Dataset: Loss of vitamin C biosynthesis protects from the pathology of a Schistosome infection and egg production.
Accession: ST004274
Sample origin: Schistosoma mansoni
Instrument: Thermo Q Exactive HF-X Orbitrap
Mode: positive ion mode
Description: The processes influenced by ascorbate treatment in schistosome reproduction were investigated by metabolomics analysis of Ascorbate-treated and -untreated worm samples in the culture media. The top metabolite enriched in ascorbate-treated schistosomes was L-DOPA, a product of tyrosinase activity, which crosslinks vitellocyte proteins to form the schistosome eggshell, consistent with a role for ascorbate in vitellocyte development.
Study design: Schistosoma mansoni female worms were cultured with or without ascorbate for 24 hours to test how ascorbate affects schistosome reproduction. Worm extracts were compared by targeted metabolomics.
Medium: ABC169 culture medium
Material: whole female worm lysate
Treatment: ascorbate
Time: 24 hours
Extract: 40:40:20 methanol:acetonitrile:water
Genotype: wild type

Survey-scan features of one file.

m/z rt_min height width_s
755.604 2.65 7.5e5 17
324.845 2.65 3.5e5 11
771.608 2.65 1.7e5 6
751.545 2.65 1.5e5 33
499.367 2.65 9.8e4 7
119.085 2.65 8.3e4 5
77.876 2.65 7.4e4 16
233.914 2.67 1.5e6 10
235.912 2.67 1.4e6 11
812.609 2.67 1.0e6 9
724.525 2.67 4.8e5 36
237.911 2.67 2.9e5 9
727.572 2.67 2.6e5 10
322.847 2.67 2.5e5 7
105.954 2.67 2.2e5 8
223.032 2.67 1.9e5 9
622.407 2.67 1.7e5 7
413.777 2.67 1.3e5 9
89.071 2.67 1.3e5 15
403.237 2.67 1.3e5 6
805.620 2.67 1.2e5 8
246.144 2.67 1.1e5 8
872.520 2.67 1.1e5 9
77.820 2.67 1.0e5 22
785.649 2.69 3.7e5 19
752.555 2.69 1.6e5 7
757.620 2.71 6.5e5 14
781.620 2.71 5.0e5 14
160.133 2.71 4.5e5 8
246.206 2.71 1.3e5 10
878.666 2.71 1.2e5 6
423.429 2.73 1.7e6 9
165.102 2.73 1.6e6 8
729.588 2.73 1.3e6 11
783.636 2.73 1.1e6 12
120.065 2.73 9.9e5 8
118.109 2.73 7.9e5 10
673.528 2.73 6.5e5 8
264.268 2.73 5.9e5 12
756.607 2.73 5.1e5 8
187.107 2.73 3.7e5 9
227.175 2.73 3.2e5 11
632.463 2.73 1.2e5 6
608.463 2.75 1.7e6 7
703.573 2.75 1.6e6 10
675.541 2.75 1.4e6 8
252.268 2.75 1.0e6 8
285.289 2.75 5.6e5 8
225.413 2.75 5.2e5 12
600.401 2.75 5.0e5 9
335.105 2.75 4.1e5 6
719.571 2.75 3.8e5 6
103.955 2.75 3.6e5 12
98.984 2.75 3.5e5 11
604.432 2.75 3.5e5 8
689.557 2.75 3.4e5 8
440.372 2.75 3.0e5 7
268.263 2.77 2.1e6 5
721.583 2.77 2.1e6 7
576.401 2.77 1.2e6 7
428.372 2.77 1.1e6 6
606.448 2.77 1.1e6 7
301.284 2.77 9.6e5 6
580.432 2.77 7.9e5 8
97.039 2.77 7.4e5 6
494.359 2.77 6.5e5 7
272.258 2.77 6.5e5 7
96.044 2.77 5.1e5 9
524.592 2.77 4.7e5 5
206.138 2.77 4.3e5 8
464.385 2.77 3.6e5 7
329.315 2.77 3.6e5 7
296.294 2.77 2.4e5 15
566.452 2.77 1.8e5 6
287.268 2.78 2.0e6 5
613.416 2.78 2.0e6 5
240.231 2.78 1.9e6 5
360.361 2.78 1.6e6 5
330.336 2.78 1.5e6 6
641.447 2.78 1.5e6 6
149.074 2.78 1.4e6 5
161.092 2.78 1.3e6 8
80.049 2.78 1.3e6 6
562.325 2.78 1.3e6 6
371.326 2.78 1.3e6 6
506.359 2.78 1.3e6 6
444.367 2.78 1.2e6 6
538.422 2.78 1.2e6 6
538.385 2.78 1.2e6 6
534.294 2.78 1.1e6 6
225.415 2.78 1.1e6 8
434.338 2.78 1.1e6 6
254.247 2.78 1.1e6 6
536.369 2.78 9.4e5 6
478.327 2.78 9.2e5 6
452.312 2.78 8.9e5 5
298.346 2.78 8.6e5 8
125.071 2.78 8.1e5 7
247.166 2.78 7.7e5 3
286.273 2.78 7.5e5 9
265.154 2.78 7.5e5 3
160.042 2.78 6.6e5 7
542.322 2.78 6.5e5 5
333.334 2.78 6.5e5 5
496.543 2.78 6.2e5 5
124.083 2.78 6.1e5 5
119.060 2.78 6.0e5 5
300.469 2.78 5.2e5 6
226.216 2.78 4.9e5 6
400.341 2.78 4.8e5 6
124.052 2.78 4.4e5 8
302.305 2.78 4.4e5 5
104.053 2.78 4.3e5 7
380.330 2.78 4.2e5 7
524.144 2.78 4.0e5 7
190.143 2.78 3.8e5 9
496.130 2.78 3.7e5 5
102.055 2.78 3.5e5 8
536.406 2.78 3.4e5 7
77.820 2.78 3.3e5 7
84.044 2.78 3.0e5 10
77.809 2.78 2.6e5 17
77.866 2.78 2.4e5 17
260.160 2.78 2.3e5 9
205.118 2.78 2.1e5 17
188.128 2.80 2.1e6 5
530.322 2.80 1.7e6 5
480.307 2.80 1.2e6 5
627.533 2.80 1.2e6 6
176.128 2.80 8.4e5 3
263.142 2.80 7.3e5 6
504.305 2.80 4.8e5 5
424.280 2.80 4.3e5 5
218.174 2.80 4.1e5 9
504.342 2.80 2.9e5 5
169.133 2.80 2.8e5 8
101.070 2.80 1.7e5 15
454.291 2.82 2.0e6 5
298.096 2.82 1.2e6 6
840.572 2.82 1.1e6 8
838.557 2.82 7.4e5 8
245.091 2.82 6.3e5 3
94.065 2.82 5.5e5 3
138.054 2.82 4.4e5 11
812.542 2.84 4.8e5 7
836.541 2.84 4.1e5 8
236.122 2.86 2.0e6 12
167.093 2.86 5.8e5 6
839.562 2.88 2.7e5 9
750.542 2.88 2.2e5 7
502.372 2.88 1.9e5 18
463.146 2.90 1.9e5 9
235.052 2.90 1.4e5 10
354.284 2.92 1.3e5 15
299.349 2.94 2.6e5 18
74.097 2.94 2.4e5 9
387.179 2.94 2.3e5 19
233.149 2.95 1.9e5 11
784.640 2.95 1.7e5 18
251.150 2.97 9.4e5 19
167.089 2.97 3.1e5 13
746.568 2.97 2.5e5 36
219.133 2.97 2.3e5 24
70.065 2.97 2.0e5 24
863.632 2.97 1.8e5 9
763.593 2.97 1.2e5 5
310.201 2.97 1.1e5 14
168.065 2.99 1.3e6 18
298.346 2.99 7.8e5 8
273.120 2.99 6.9e5 7
214.090 2.99 4.0e5 22
352.197 2.99 3.3e5 17
305.123 2.99 3.2e5 25
813.616 2.99 3.0e5 8
316.320 2.99 2.6e5 8
236.115 2.99 2.0e5 10
300.471 2.99 1.8e5 19
257.147 3.01 2.1e6 5
150.112 3.01 1.4e6 13
214.252 3.01 1.1e6 20
130.159 3.01 1.1e6 28
95.060 3.01 8.8e5 14
118.096 3.01 8.6e5 13
122.081 3.01 8.4e5 14
150.054 3.01 8.0e5 13
118.064 3.01 7.5e5 6
117.102 3.01 5.5e5 10
117.749 3.01 5.0e5 15
121.039 3.01 5.0e5 8
118.425 3.01 4.9e5 18
234.076 3.01 4.7e5 20
112.087 3.01 4.6e5 17
162.112 3.01 4.0e5 19
120.081 3.01 3.0e5 13
120.093 3.01 2.6e5 16
239.105 3.01 2.4e5 15
189.123 3.01 2.3e5 23
100.112 3.03 2.7e5 14
860.613 3.03 2.5e5 27
81.988 3.03 1.8e5 23
